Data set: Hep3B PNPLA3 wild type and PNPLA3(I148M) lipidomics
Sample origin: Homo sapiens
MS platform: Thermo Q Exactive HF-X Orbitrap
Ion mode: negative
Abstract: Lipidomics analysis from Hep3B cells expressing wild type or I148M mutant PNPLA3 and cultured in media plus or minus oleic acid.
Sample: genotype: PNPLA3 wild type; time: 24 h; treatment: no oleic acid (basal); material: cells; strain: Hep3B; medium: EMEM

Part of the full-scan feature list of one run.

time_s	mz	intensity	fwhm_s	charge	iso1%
448	271.228	4.7e4	20	-	-
448	280.983	4.5e4	23	-	-
449	429.337	9.1e4	7	1	40
450	758.589	4.1e4	13	-	-
452	452.923	5.1e4	70	-	-
453	562.388	3.3e5	6	1	27
453	506.361	7.0e4	7	-	-
453	927.461	4.9e4	8	1	47
454	717.519	1.9e5	13	1	43
454	859.475	8.5e4	8	1	75
454	695.470	5.8e4	16	-	-
455	650.440	1.1e5	13	-	-
456	582.880	4.6e4	9	-	-
459	694.467	1.2e5	17	-	-
459	858.549	6.0e4	12	-	-
461	717.472	2.4e5	14	1	50
461	624.425	6.2e4	13	1	51
462	770.498	4.0e4	10	1	47
465	664.435	5.3e4	7	1	41
471	885.491	3.9e4	9	1	53
473	1149.689	3.9e4	5	-	-
478	652.435	4.8e4	7	1	48
482	776.499	3.6e5	6	1	46
482	779.483	4.7e4	10	-	-
482	229.906	4.0e4	38	-	-
483	879.503	6.4e4	6	1	51
487	705.472	3.9e4	6	-	-
488	705.519	1.2e5	14	1	41
488	901.545	7.2e4	6	1	60
490	767.487	1.2e5	8	1	46
491	829.488	1.9e5	6	1	52
491	314.112	7.2e4	200	-	-
491	837.529	3.9e4	10	-	-
492	866.556	5.8e4	16	-	-
492	214.388	5.4e4	17	-	-
494	842.556	2.6e5	20	1	49
494	348.954	6.6e4	85	-	-
495	935.506	6.0e4	6	1	48
495	297.059	4.9e4	94	-	-
496	228.905	3.0e5	94	-	-
498	743.487	2.7e5	27	-	-
498	868.570	8.3e4	29	1	48
499	896.545	7.8e4	12	1	74
499	778.503	6.7e4	11	1	40
499	735.530	4.5e4	9	1	47
500	731.487	2.2e5	9	1	34
500	754.503	1.2e5	8	1	39
501	690.451	6.1e4	6	-	-
501	218.877	4.3e4	103	-	-
502	691.456	9.7e4	8	1	46
502	763.561	9.2e4	19	1	43
502	791.488	8.9e4	6	1	37
502	216.879	7.1e4	130	-	-
502	1082.649	4.7e4	6	1	82
502	816.539	4.4e4	6	1	46
502	704.451	4.1e4	16	1	62
503	1269.732	7.9e4	7	1	83
503	708.484	6.2e4	9	1	44
503	1137.690	4.0e4	6	1	61
505	844.567	7.4e4	20	-	-
506	804.519	5.2e4	10	-	-
506	732.538	4.4e4	15	-	-
507	780.519	1.1e5	12	1	51
509	373.050	4.4e4	20	-	-
509	804.576	4.3e4	98	-	-
509	752.488	4.0e4	6	-	-
509	520.377	2.8e5	9	1	31
509	678.450	1.2e5	6	1	35
509	731.534	9.7e4	17	-	-
509	864.500	9.2e4	10	-	-
509	920.596	8.1e4	7	1	49
509	877.215	4.2e4	9	1	71
510	1040.637	1.2e5	6	1	61
510	945.203	9.5e4	6	1	89
510	492.382	6.0e4	7	1	37
511	355.322	8.9e4	5	-	-
511	780.481	6.0e4	9	-	-
511	764.499	3.9e4	9	-	-
512	865.504	4.4e4	12	-	-
513	717.471	2.2e5	8	1	48
513	214.390	6.3e4	16	-	-
513	734.498	4.6e4	7	-	-
514	248.945	4.1e4	12	-	-
515	761.545	3.4e5	9	1	38
515	359.071	5.5e4	22	-	-
516	550.388	6.6e4	5	-	-
517	807.518	7.0e4	15	-	-
517	958.504	4.4e4	7	-	-
518	1370.779	1.0e5	5	1	94
519	872.544	1.5e5	10	-	-
519	522.393	9.8e4	15	-	-
519	224.880	5.3e4	97	-	-
519	401.082	3.9e4	24	-	-
520	693.471	2.3e5	7	1	46
520	901.545	1.1e5	6	-	-
520	219.878	7.6e4	129	-	-
520	762.511	6.2e4	14	-	-
520	212.964	4.8e4	6	-	-
520	212.910	1.9e5	168	-	-
520	845.532	6.6e4	10	-	-
